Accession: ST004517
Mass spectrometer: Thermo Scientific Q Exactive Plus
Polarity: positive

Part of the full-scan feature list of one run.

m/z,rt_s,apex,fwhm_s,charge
227.1027,192,5.6e5,10,1
143.1179,193,6.6e5,7,1
100.0756,198,4.2e6,4,-
247.1288,201,4.1e6,8,1
230.0482,203,5.2e5,9,1
261.1445,203,2.9e6,9,1
205.0972,203,1.1e6,79,1
212.1492,203,9.9e5,11,1
243.1340,203,9.2e5,8,1
188.0706,205,6.9e5,72,-
209.1020,211,4.0e6,9,1
100.0756,211,3.5e6,8,-
226.1286,211,7.4e5,9,1
231.0840,212,7.2e5,9,1
318.1659,216,5.2e5,9,1
268.1390,216,8.1e5,6,1
88.0758,218,2.0e6,12,-
91.0390,218,6.2e5,12,-
203.1391,219,7.5e5,7,1
189.1233,222,4.3e6,7,1
233.1497,223,6.2e5,6,1
348.1765,223,5.3e5,7,1
100.0757,224,3.0e6,95,-
229.1548,227,1.1e6,9,1
247.1114,227,5.3e5,19,-
247.1288,230,3.7e6,5,1
162.0551,234,2.3e6,5,1
261.1446,235,1.0e6,6,1
279.1340,236,4.2e6,7,1
318.1660,236,9.6e5,5,1
105.0699,238,1.3e6,7,1
167.0452,238,9.1e5,5,1
122.0964,238,8.8e5,8,1
359.0906,243,5.8e5,11,1
88.0758,243,2.0e6,26,-
231.1704,244,1.5e6,5,1
145.1336,244,7.9e5,7,1
232.2021,245,7.0e5,5,1
224.1493,245,6.1e5,7,1
254.1499,245,5.3e5,5,1
211.1078,248,6.7e5,54,-
374.1445,252,6.3e5,4,1
238.1286,253,1.5e6,5,1
210.0973,253,6.1e5,4,-
331.1975,258,5.9e5,4,1
235.1178,260,3.7e6,5,1
113.9638,264,1.1e6,98,-
231.1705,264,4.2e6,6,1
127.0754,264,1.5e6,5,1
346.1973,266,5.4e5,4,1
376.1714,266,5.9e5,4,1
345.1306,267,1.5e6,5,1
88.0758,268,2.4e6,29,-
261.1310,269,1.1e6,5,1
261.1445,269,8.5e5,4,1
89.0596,269,7.5e5,8,-
298.0969,269,7.3e5,4,1
133.0860,269,7.2e5,5,-
223.1079,270,2.0e6,5,-
348.1764,270,5.9e5,8,1
318.1658,271,9.9e5,5,1
409.1867,272,3.5e6,3,1
146.0600,272,1.9e6,5,1
159.0917,272,1.5e6,5,1
118.0650,272,1.2e6,5,1
144.0808,272,1.1e6,6,-
132.0807,272,8.8e5,5,-
130.0650,272,8.0e5,6,-
206.0950,272,5.8e5,5,-
275.1099,273,3.1e6,3,1
235.1176,273,5.8e5,4,-
332.1814,273,2.2e6,4,1
98.5121,273,2.0e6,31,-
116.0706,275,1.1e6,26,1
88.0758,276,2.3e6,29,-
312.1653,278,2.5e6,4,1
284.1340,278,2.2e6,4,1
289.0894,278,1.2e6,4,1
209.1384,279,3.5e6,8,1
254.1963,279,2.3e6,7,1
162.0551,279,1.3e6,5,1
316.1967,279,1.3e6,10,1
187.1806,279,6.9e5,4,1
139.1230,280,2.4e6,4,1
122.0965,280,2.0e6,4,1
183.1129,280,1.9e6,4,1
255.0977,281,3.3e6,4,1
281.1133,281,2.1e6,4,1
326.0378,281,1.8e6,4,1
318.1661,281,5.7e5,5,-
261.1448,283,6.5e5,4,1
295.1291,286,1.3e6,4,1
192.0690,286,6.7e5,4,-
249.1235,287,1.6e6,4,1
425.1917,288,5.7e5,7,1
231.1705,289,1.6e6,4,1
452.1596,289,5.5e5,4,1
356.1915,291,7.4e5,11,1
268.1756,292,2.2e6,4,1
240.1443,292,1.4e6,4,1
195.1228,292,1.1e6,8,1
256.1908,294,8.1e5,24,-
201.1598,295,2.5e6,6,1
210.0618,295,5.7e5,4,-
165.0547,295,5.8e5,4,-
279.1438,298,1.8e6,3,1
305.0768,298,7.1e5,4,1
272.0951,300,8.2e5,4,1
164.0707,302,7.5e5,5,-
223.1178,303,2.1e6,5,1
305.1571,303,1.3e6,4,1
89.0597,306,1.0e6,8,-
197.1285,306,9.4e5,4,1
161.1074,307,1.7e6,4,1
319.1364,308,9.8e5,3,1
319.1512,308,8.8e5,3,1
360.2227,309,1.2e6,9,1
265.1547,309,7.3e5,3,1
282.1548,310,4.6e6,3,1
254.1235,310,3.2e6,3,1
248.1395,310,1.1e6,3,1
237.0970,310,7.4e5,4,1
117.0546,310,6.3e5,3,-
407.2387,311,1.4e6,8,1
328.1603,314,3.3e6,3,1
356.1915,314,2.5e6,3,1
333.1156,314,1.2e6,3,1
298.2225,315,2.6e6,5,1
270.1912,315,2.2e6,6,1
88.0758,316,2.3e6,2,-
247.1079,317,5.9e5,6,1
245.1862,318,1.9e6,4,1
269.1133,321,2.1e6,3,1
208.0606,321,1.7e6,4,1
221.1651,325,7.9e5,3,1
295.1654,325,8.4e5,3,1
217.0974,326,9.2e5,4,1
323.1701,326,1.2e6,3,1
288.1918,327,6.2e5,5,1
474.2555,328,5.9e5,4,1
223.1542,328,5.9e5,13,1
349.1833,329,1.8e6,3,1
264.0538,329,8.1e5,3,-
407.2388,329,5.4e5,8,1
89.0599,330,5.3e5,12,-
404.2491,331,1.1e6,9,1
310.1763,331,6.5e5,4,1
88.0758,332,2.4e6,44,-
100.0757,332,1.5e6,204,-
263.1392,332,4.1e6,32,1
345.2138,332,5.6e5,6,1
312.2018,333,2.9e6,4,1
267.1440,333,2.1e6,4,1
239.1491,333,1.1e6,8,1
270.1911,335,6.6e5,3,-
245.1861,336,2.1e6,4,1
363.1625,336,1.1e6,3,1
153.1387,337,2.1e6,4,1
197.1285,337,1.3e6,4,1
136.1121,337,8.3e5,4,1
346.1973,339,2.0e6,4,1
265.1184,339,1.9e6,4,1
118.0862,340,2.4e6,367,-
393.1516,341,6.7e5,4,1
238.2014,341,5.2e5,4,-
372.1865,342,3.0e6,3,1
400.2177,342,1.8e6,3,1
158.0966,342,1.3e6,6,1
377.1419,342,8.1e5,3,-
214.0862,342,7.7e5,5,1
318.1912,342,6.3e5,3,1
297.1910,343,2.3e6,6,1
342.2488,343,1.3e6,5,1
442.1974,345,6.9e5,3,1
346.1972,349,4.4e6,4,1
298.1497,350,4.1e6,4,1
326.1809,350,1.2e6,5,1
367.1963,350,1.0e6,4,1
281.1232,350,6.3e5,3,1
250.1551,351,1.4e6,3,1
193.1434,351,9.8e5,5,1
238.2014,351,5.4e5,10,1
393.2091,352,1.3e6,3,1
448.2752,352,1.0e6,9,1
506.1917,355,7.3e5,3,1
378.1680,355,5.8e5,4,1
377.1454,356,1.8e6,3,1
275.1390,358,6.9e5,4,1
430.2645,359,4.8e6,4,1
385.2067,359,4.1e6,4,1
407.1887,359,5.7e5,4,1
269.1747,360,3.2e6,4,1
222.0762,360,7.2e5,4,1
267.1802,361,1.0e6,12,-
158.0965,361,5.2e5,6,1
245.1861,362,1.9e6,4,1
314.2173,364,1.0e6,4,1
289.1183,364,5.7e5,4,1
356.2278,364,2.1e6,6,1
311.1700,364,1.9e6,4,1
416.2124,366,2.5e6,3,1
296.1704,366,1.2e6,4,1
444.2437,366,1.1e6,3,1
341.2170,367,1.0e6,5,1
386.2747,367,6.7e5,6,1
298.1861,368,1.0e6,3,1
492.3013,369,8.8e5,8,-
162.0550,370,1.3e6,4,1
411.2224,371,8.7e5,3,1
437.2354,371,1.3e6,3,1
279.1703,372,5.7e5,4,1
302.1500,373,3.1e6,10,1
88.0758,374,2.5e6,55,-
372.2227,374,8.5e5,8,1
429.2332,379,3.8e6,3,1
474.2909,379,3.6e6,3,1
323.1603,380,9.0e5,5,1
370.2072,381,1.2e6,4,1
268.1392,382,5.2e5,4,-
146.0601,383,2.9e6,5,1
174.0551,383,5.3e5,4,-
460.2386,386,2.3e6,3,1
488.2698,386,8.4e5,4,1
536.3274,386,8.3e5,9,1
380.1815,386,7.7e5,4,1
402.2696,387,3.5e6,5,1
385.2430,387,6.5e5,6,1
358.2433,388,1.1e6,5,1
355.1960,390,2.0e6,4,1
481.2614,390,1.2e6,3,1
328.2329,390,1.0e6,11,1
312.2015,390,9.6e5,3,1
455.2481,390,7.7e5,4,1
311.2063,390,5.6e5,8,1
360.2127,390,1.7e6,4,1
442.2697,390,1.4e6,4,1
400.2538,390,1.3e6,4,1
209.1172,390,7.4e5,7,1
263.1489,392,5.4e5,4,1
227.1278,393,1.2e6,4,1
374.2283,394,7.2e5,4,1
342.2122,395,1.2e6,4,1
266.1023,395,3.2e6,4,1
208.0969,395,1.0e6,4,1
416.2487,395,6.5e5,12,1
518.3165,397,3.3e6,4,1
473.2589,397,3.1e6,4,1
504.2647,397,2.2e6,12,1
700.3507,397,7.3e5,4,1
580.3540,402,7.0e5,9,1
279.1704,403,1.4e6,4,1
374.2285,404,8.3e5,3,1
446.2959,405,2.7e6,5,1
429.2693,405,5.4e5,5,-
548.3635,406,4.3e6,4,1
525.2877,406,9.3e5,4,1
499.2747,406,7.6e5,4,1
386.2020,406,1.2e6,3,1
360.2129,407,2.0e6,4,1
402.2699,409,1.0e6,4,1
372.2592,411,1.2e6,11,1
302.2076,411,5.9e5,3,1
399.2225,412,1.7e6,4,1
444.2802,412,1.5e6,3,1
430.2283,412,1.3e6,12,1
517.2851,413,2.9e6,4,1
562.3431,413,2.4e6,7,1
548.2910,413,2.0e6,15,1
182.0813,415,1.0e6,7,1
281.1960,415,6.3e5,10,1
164.0707,415,5.9e5,8,1
312.1654,417,1.3e6,4,1
386.2385,417,1.2e6,5,1
546.2592,417,6.2e5,4,1
624.3802,417,5.5e5,9,-
360.2130,418,2.2e6,3,1
356.2280,419,5.6e5,4,1
592.3901,420,2.4e6,5,1
569.3143,420,6.9e5,4,1
490.3221,421,1.7e6,5,1
543.3012,421,5.7e5,4,1
88.0758,423,2.4e6,77,-
111.0805,423,9.7e5,6,1
303.1705,424,5.8e5,7,1
446.2959,427,8.9e5,4,1
561.3117,427,2.4e6,6,1
606.3693,427,2.1e6,3,1
592.3175,428,1.9e6,14,1
416.2853,430,7.9e5,7,1
443.2487,430,1.7e6,4,1
488.3063,430,7.3e5,4,1
235.1079,431,1.5e6,4,1
474.2545,432,1.2e6,12,1
636.4162,433,2.4e6,4,1
613.3404,433,6.9e5,4,1
313.2096,434,3.3e6,4,2
217.1223,434,1.9e6,4,2
312.2170,434,1.0e6,4,1
433.2367,434,8.1e5,4,1
193.0496,434,7.1e5,4,-
255.0865,434,5.3e5,4,-
534.3481,435,1.3e6,5,1
430.2648,437,8.9e5,5,1
195.0653,437,9.7e5,5,1
342.2488,437,7.3e5,8,1
177.0548,437,5.5e5,5,1
291.0977,438,1.5e6,4,1
307.1655,440,5.9e5,4,1
605.3379,441,1.9e6,7,1
311.6861,441,1.1e6,7,2
303.1726,441,1.0e6,7,2
365.2334,441,7.8e5,9,2
228.0691,441,5.3e5,5,-
320.1994,441,1.6e6,7,2
650.3957,441,1.2e6,7,1
636.3436,442,1.9e6,13,1
232.0970,442,6.2e5,5,1
490.3220,443,9.2e5,3,1
249.1698,443,5.8e5,7,1
680.4419,445,2.1e6,4,1
356.1914,445,1.6e6,4,1
356.2278,445,7.6e5,10,-
349.2381,445,6.5e5,4,2
337.7000,445,5.7e5,3,2
635.3843,446,4.2e6,4,1
316.1805,446,1.4e6,3,2
460.3113,446,7.5e5,7,1
324.6937,446,7.4e5,3,2
487.2745,447,1.7e6,4,1
532.3321,447,6.0e5,3,1
206.0813,449,3.7e6,4,1
518.2802,449,1.2e6,12,-
578.3743,449,1.0e6,4,1
251.1853,450,2.7e6,10,1
131.0855,450,5.7e5,5,-
387.2461,451,8.7e5,9,2
265.1647,452,5.8e5,18,1
325.1857,453,3.8e6,6,2
649.3637,453,1.2e6,6,1
694.4214,453,6.0e5,9,1
247.1078,453,5.5e5,4,-
307.1653,454,8.9e5,5,1
474.2906,454,7.7e5,6,1
189.0481,454,5.4e5,4,-
680.3696,455,1.6e6,13,1
258.1527,455,1.0e6,3,2
394.1972,455,9.1e5,4,1
371.2513,457,2.9e6,4,2
679.4107,457,2.1e6,4,1
724.4684,457,1.3e6,4,1
386.2747,457,8.4e5,8,1
359.7134,457,7.5e5,4,2
417.2165,458,8.6e5,4,1
534.3480,458,8.0e5,4,1
338.1937,459,1.9e6,4,2
346.7070,459,1.1e6,4,2
349.2022,459,1.0e6,8,2
348.2284,459,7.4e5,3,-
409.2594,460,9.9e5,9,2
237.0760,461,1.1e6,4,1
622.4008,461,6.5e5,5,1
504.3376,461,5.9e5,7,1
383.2428,461,5.3e5,3,-
299.1128,462,2.8e6,4,1
321.0947,462,1.0e6,4,1
316.1393,462,9.6e5,5,1
193.0496,462,6.8e5,5,1
344.1705,462,6.7e5,5,1
531.3008,463,1.5e6,4,1
378.2409,464,1.4e6,6,2
258.1528,464,1.1e6,3,2
738.4479,464,5.2e5,9,-
337.1759,465,1.2e6,4,1
724.3958,466,1.2e6,12,1
393.2642,467,3.7e6,4,2
400.2177,467,1.6e6,5,1
723.4369,467,1.3e6,3,1
768.4944,467,8.9e5,4,1
381.7265,467,7.8e5,4,-
384.7511,467,6.6e5,4,2
82.2727,467,5.2e5,4,-
360.2069,469,2.0e6,4,2
368.7202,469,1.1e6,3,2
562.3069,469,1.1e6,11,1
518.3169,469,7.0e5,6,1
362.7019,470,7.9e5,9,2
424.1900,471,2.6e6,3,1
303.1705,471,1.5e6,5,1
578.3745,471,5.4e5,4,1
371.2156,471,2.0e6,10,2
431.2724,471,8.6e5,9,2
354.1886,471,5.4e5,9,2
253.1509,472,7.8e5,4,2
430.3010,474,6.4e5,8,1
754.4427,475,3.2e6,10,1
400.2539,475,2.0e6,6,2
575.3271,476,1.4e6,4,1
415.2773,477,4.3e6,3,2
393.2286,477,2.9e6,10,2
812.5209,477,1.0e6,3,1
